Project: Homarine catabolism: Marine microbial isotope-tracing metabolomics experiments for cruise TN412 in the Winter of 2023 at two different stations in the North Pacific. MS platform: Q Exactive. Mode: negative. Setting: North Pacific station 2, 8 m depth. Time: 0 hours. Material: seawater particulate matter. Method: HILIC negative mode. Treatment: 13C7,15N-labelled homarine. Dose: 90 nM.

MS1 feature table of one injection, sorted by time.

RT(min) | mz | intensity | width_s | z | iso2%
16.17 | 96.008 | 1.6e5 | 21 | - | -
16.17 | 165.077 | 1.5e5 | 18 | - | -
16.17 | 200.057 | 9.2e4 | 30 | - | -
16.17 | 230.105 | 9.1e4 | 44 | - | -
16.17 | 167.057 | 7.8e4 | 26 | - | -
16.17 | 99.055 | 7.7e4 | 26 | - | -
16.17 | 229.084 | 6.5e4 | 23 | - | -
16.17 | 96.032 | 6.4e4 | 21 | - | -
16.17 | 215.094 | 6.4e4 | 19 | - | -
16.17 | 87.019 | 6.3e4 | 35 | - | -
16.17 | 182.056 | 5.8e4 | 9 | - | -
16.17 | 215.068 | 5.8e4 | 38 | - | -
16.17 | 153.030 | 5.6e4 | 15 | - | -
16.17 | 230.068 | 5.5e4 | 27 | - | -
16.17 | 189.089 | 5.5e4 | 11 | - | -
16.17 | 257.116 | 5.1e4 | 5 | - | -
16.19 | 111.019 | 3.0e5 | 33 | - | -
16.19 | 137.035 | 2.6e5 | 22 | - | -
16.19 | 134.071 | 2.5e5 | 22 | - | -
16.19 | 104.024 | 1.7e5 | 37 | - | -
16.19 | 61.115 | 1.7e5 | 12 | - | -
16.19 | 94.004 | 1.7e5 | 30 | - | -
16.19 | 117.020 | 1.7e5 | 18 | - | -
16.19 | 110.024 | 1.5e5 | 26 | - | -
16.19 | 84.027 | 1.3e5 | 42 | - | -
16.19 | 210.078 | 1.3e5 | 22 | - | -
16.19 | 159.030 | 1.2e5 | 15 | - | -
16.19 | 94.040 | 1.0e5 | 21 | - | -
16.19 | 112.039 | 9.9e4 | 32 | - | -
16.19 | 93.020 | 9.8e4 | 13 | - | -
16.19 | 126.030 | 9.6e4 | 9 | - | -
16.19 | 165.041 | 9.2e4 | 14 | - | -
16.19 | 85.040 | 7.8e4 | 30 | - | -
16.19 | 172.070 | 7.6e4 | 47 | - | -
16.19 | 168.077 | 6.9e4 | 34 | - | -
16.19 | 138.019 | 6.8e4 | 61 | - | -
16.19 | 220.084 | 6.5e4 | 46 | - | -
16.19 | 66.017 | 6.0e4 | 42 | - | -
16.20 | 97.040 | 3.6e5 | 18 | - | -
16.20 | 144.056 | 3.0e5 | 35 | - | -
16.20 | 119.024 | 2.7e5 | 35 | - | -
16.20 | 120.019 | 1.8e5 | 18 | - | -
16.20 | 174.067 | 1.5e5 | 44 | - | -
16.20 | 200.094 | 1.4e5 | 47 | - | -
16.20 | 92.049 | 1.4e5 | 72 | - | -
16.20 | 191.057 | 1.2e5 | 22 | - | -
16.20 | 107.037 | 1.1e5 | 18 | - | -
16.20 | 116.034 | 8.5e4 | 18 | - | -
16.20 | 122.967 | 6.0e4 | 50 | - | -
16.20 | 112.998 | 5.5e4 | 25 | - | -
16.20 | 129.045 | 5.4e4 | 31 | - | -
16.20 | 240.089 | 5.2e4 | 42 | - | -
16.20 | 215.009 | 5.2e4 | 47 | - | -
16.20 | 246.100 | 4.7e4 | 10 | - | -
16.20 | 88.003 | 4.5e4 | 37 | - | -
16.20 | 174.030 | 4.3e4 | 7 | - | -
16.22 | 186.078 | 3.3e5 | 46 | - | -
16.22 | 161.046 | 2.8e5 | 44 | - | -
16.22 | 61.017 | 2.2e5 | 21 | - | -
16.22 | 173.046 | 2.2e5 | 31 | - | -
16.22 | 150.030 | 1.8e5 | 35 | - | -
16.22 | 164.046 | 1.8e5 | 22 | - | -
16.22 | 201.078 | 1.8e5 | 23 | - | -
16.22 | 123.019 | 1.7e5 | 46 | - | -
16.22 | 156.056 | 1.6e5 | 22 | - | -
16.22 | 138.030 | 1.6e5 | 28 | - | -
16.22 | 135.030 | 1.6e5 | 22 | - | -
16.22 | 79.029 | 1.5e5 | 32 | - | -
16.22 | 143.035 | 1.4e5 | 28 | - | -
16.22 | 147.030 | 1.2e5 | 16 | - | -
16.22 | 174.078 | 1.2e5 | 14 | - | -
16.22 | 205.073 | 1.2e5 | 40 | - | -
16.22 | 115.029 | 1.2e5 | 17 | - | -
16.22 | 193.073 | 1.1e5 | 22 | - | -
16.22 | 196.062 | 1.1e5 | 23 | - | -
16.22 | 225.089 | 1.0e5 | 26 | - | -
16.22 | 199.062 | 9.2e4 | 28 | - | -
16.22 | 115.014 | 9.2e4 | 29 | - | -
16.22 | 72.992 | 9.0e4 | 21 | - | -
16.22 | 237.089 | 8.2e4 | 15 | - | -
16.22 | 188.082 | 7.4e4 | 8 | - | -
16.22 | 64.018 | 7.1e4 | 9 | - | -
16.22 | 217.073 | 7.0e4 | 9 | - | -
16.22 | 112.014 | 6.4e4 | 9 | - | -
16.22 | 207.088 | 5.9e4 | 33 | - | -
16.22 | 144.019 | 5.8e4 | 50 | - | -
16.22 | 227.105 | 5.6e4 | 9 | - | -
16.22 | 156.041 | 5.3e4 | 31 | - | -
16.22 | 64.005 | 5.2e4 | 17 | - | -
16.22 | 226.913 | 4.9e4 | 13 | - | -
16.22 | 212.132 | 4.7e4 | 48 | - | -
16.22 | 267.100 | 4.6e4 | 18 | - | -
16.22 | 206.068 | 4.5e4 | 14 | - | -
16.22 | 102.055 | 4.4e4 | 46 | - | -
16.23 | 67.029 | 3.3e5 | 21 | - | -
16.23 | 125.035 | 3.3e5 | 19 | - | -
16.23 | 69.008 | 3.3e5 | 35 | - | -
16.23 | 177.078 | 3.2e5 | 23 | - | -
16.23 | 173.083 | 2.4e5 | 22 | - | -
16.23 | 96.056 | 2.3e5 | 42 | - | -
